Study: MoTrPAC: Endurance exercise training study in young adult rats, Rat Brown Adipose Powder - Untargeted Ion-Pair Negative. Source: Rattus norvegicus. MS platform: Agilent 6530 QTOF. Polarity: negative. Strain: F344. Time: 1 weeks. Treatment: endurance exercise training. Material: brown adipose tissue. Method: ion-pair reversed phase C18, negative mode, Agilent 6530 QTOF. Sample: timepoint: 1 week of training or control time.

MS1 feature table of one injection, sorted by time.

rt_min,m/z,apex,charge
13.21,829.045,3.1e3,-
13.21,507.017,2.8e3,-
13.21,437.008,2.4e3,-
13.21,532.022,2.4e3,-
13.21,552.021,2.3e3,-
13.21,855.042,2.1e3,-
13.23,559.026,3.7e3,-
13.23,421.008,2.5e3,-
13.23,407.003,2.5e3,-
13.23,588.029,2.4e3,-
13.23,413.010,2.2e3,-
13.24,579.030,4.7e3,1
13.24,623.038,3.9e3,-
13.24,549.021,3.5e3,-
13.24,571.030,3.2e3,-
13.24,529.020,3.2e3,-
13.24,471.016,2.7e3,-
13.24,463.016,2.2e3,-
13.24,704.043,2.0e3,-
13.26,505.016,5.2e3,-
13.26,583.032,4.8e3,-
13.26,561.022,3.6e3,-
13.26,735.031,2.8e3,-
13.26,570.023,2.2e3,-
13.26,546.028,2.2e3,-
13.26,425.003,2.2e3,-
13.28,563.027,5.5e3,1
13.28,537.021,5.0e3,-
13.28,595.031,3.8e3,-
13.28,527.030,3.7e3,-
13.28,655.039,3.5e3,-
13.28,731.043,3.3e3,-
13.28,687.042,3.2e3,1
13.28,837.047,2.7e3,-
13.28,443.013,2.1e3,-
13.28,427.005,2.0e3,-
13.28,742.040,2.0e3,-
13.28,502.012,2.0e3,-
13.28,516.019,2.0e3,-
13.29,611.032,4.2e3,-
13.29,936.237,3.5e3,-
13.29,749.055,3.2e3,-
13.29,779.042,3.0e3,-
13.29,509.014,3.0e3,-
13.29,632.032,2.7e3,-
13.29,618.027,2.5e3,-
13.29,867.048,2.4e3,-
13.29,644.045,2.3e3,-
13.29,670.046,2.0e3,-
13.31,555.020,4.1e3,1
13.31,621.035,4.0e3,-
13.31,657.037,3.9e3,1
13.31,567.024,3.7e3,-
13.31,545.024,3.3e3,1
13.31,799.044,3.0e3,-
13.31,602.031,2.7e3,-
13.31,634.039,2.5e3,-
13.31,608.036,2.3e3,-
13.31,730.037,2.2e3,-
13.31,386.992,2.1e3,-
13.31,496.304,2.1e3,-
13.31,702.050,2.0e3,-
13.33,569.024,5.3e3,-
13.33,597.027,4.2e3,-
13.33,517.013,3.6e3,-
13.33,501.017,3.0e3,1
13.33,590.036,2.9e3,-
13.33,644.031,2.8e3,-
13.33,914.193,2.6e3,-
13.33,431.009,2.3e3,-
13.33,638.045,2.1e3,-
13.33,403.007,2.1e3,-
13.34,619.032,4.2e3,-
13.34,625.038,4.0e3,1
13.34,541.019,3.5e3,-
13.34,483.010,3.5e3,-
13.34,553.024,2.9e3,-
13.34,831.047,2.7e3,-
13.34,479.012,2.7e3,-
13.34,600.025,2.5e3,-
13.34,601.324,2.5e3,-
13.34,845.047,2.4e3,-
13.34,574.024,2.3e3,-
13.34,399.005,2.2e3,-
13.34,568.016,2.1e3,-
13.36,581.025,4.5e3,-
13.36,671.038,4.1e3,-
13.36,609.030,4.0e3,-
13.36,843.054,2.8e3,-
13.36,881.052,2.6e3,-
13.36,865.053,2.3e3,-
13.36,408.996,2.2e3,-
13.36,324.992,2.1e3,-
13.36,718.046,2.0e3,-
13.36,392.992,2.0e3,-
13.37,617.022,4.0e3,-
13.37,565.030,3.9e3,-
13.37,612.033,2.7e3,-
13.37,489.012,2.5e3,-
13.37,684.045,2.5e3,-
